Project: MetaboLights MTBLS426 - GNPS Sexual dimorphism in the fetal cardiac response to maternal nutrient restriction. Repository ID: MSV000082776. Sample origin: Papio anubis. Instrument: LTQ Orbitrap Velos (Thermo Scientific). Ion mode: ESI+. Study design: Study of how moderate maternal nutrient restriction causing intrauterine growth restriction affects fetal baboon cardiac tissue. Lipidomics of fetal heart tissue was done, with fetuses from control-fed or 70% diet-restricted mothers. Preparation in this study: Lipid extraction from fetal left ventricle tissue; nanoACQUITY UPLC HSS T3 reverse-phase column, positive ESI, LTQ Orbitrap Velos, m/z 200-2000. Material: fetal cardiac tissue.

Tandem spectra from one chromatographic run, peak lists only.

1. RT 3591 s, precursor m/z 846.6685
<pre>
184.030|876
526.511|111
561.153|73
661.794|513
705.012|77
705.753|571
786.837|122
787.754|366
788.845|999
803.810|94
</pre>

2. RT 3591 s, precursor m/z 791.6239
<pre>
98.984|16
104.107|11
125.000|75
127.004|11
184.073|999
185.077|279
186.078|164
187.081|13
</pre>

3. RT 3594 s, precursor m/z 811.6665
<pre>
183.986|999
185.005|62
627.616|13
628.646|67
629.635|26
751.619|32
752.629|388
753.634|112
793.759|100
794.761|100
</pre>

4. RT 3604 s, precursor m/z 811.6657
<pre>
184.040|771
627.689|171
628.695|105
751.679|999
752.664|549
793.803|169
</pre>

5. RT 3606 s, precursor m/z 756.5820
<pre>
146.982|47
184.073|999
363.289|303
364.293|532
365.295|343
392.292|69
393.296|101
394.298|61
573.485|53
697.477|34
</pre>

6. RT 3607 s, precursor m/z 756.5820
<pre>
184.019|104
363.357|164
364.355|299
365.334|199
392.339|631
393.359|999
394.341|531
615.699|198
697.621|115
738.706|284
</pre>

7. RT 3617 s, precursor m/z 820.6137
<pre>
184.013|999
504.445|163
505.495|56
506.507|48
552.511|129
677.999|74
678.730|103
679.684|58
760.739|112
761.739|139
</pre>

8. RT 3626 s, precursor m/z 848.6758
<pre>
95.085|25
184.073|559
185.077|29
203.179|21
283.263|965
311.295|999
330.278|15
347.331|25
421.368|127
707.597|317
</pre>

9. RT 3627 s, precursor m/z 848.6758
<pre>
184.094|21
283.282|245
311.357|302
421.514|17
707.753|999
708.542|13
789.836|26
790.817|29
</pre>

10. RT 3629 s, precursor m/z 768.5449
<pre>
184.020|109
341.354|16
406.391|10
627.636|999
707.725|11
708.659|106
709.648|130
725.650|57
</pre>

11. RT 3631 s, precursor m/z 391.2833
<pre>
71.040|102
113.055|232
148.982|883
167.004|204
195.190|21
260.012|22
261.154|113
277.971|15
279.174|999
373.451|49
</pre>

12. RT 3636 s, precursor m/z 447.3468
<pre>
85.015|245
99.091|189
141.045|846
148.952|97
167.053|19
289.130|999
307.200|404
417.889|16
429.401|32
431.152|47
</pre>
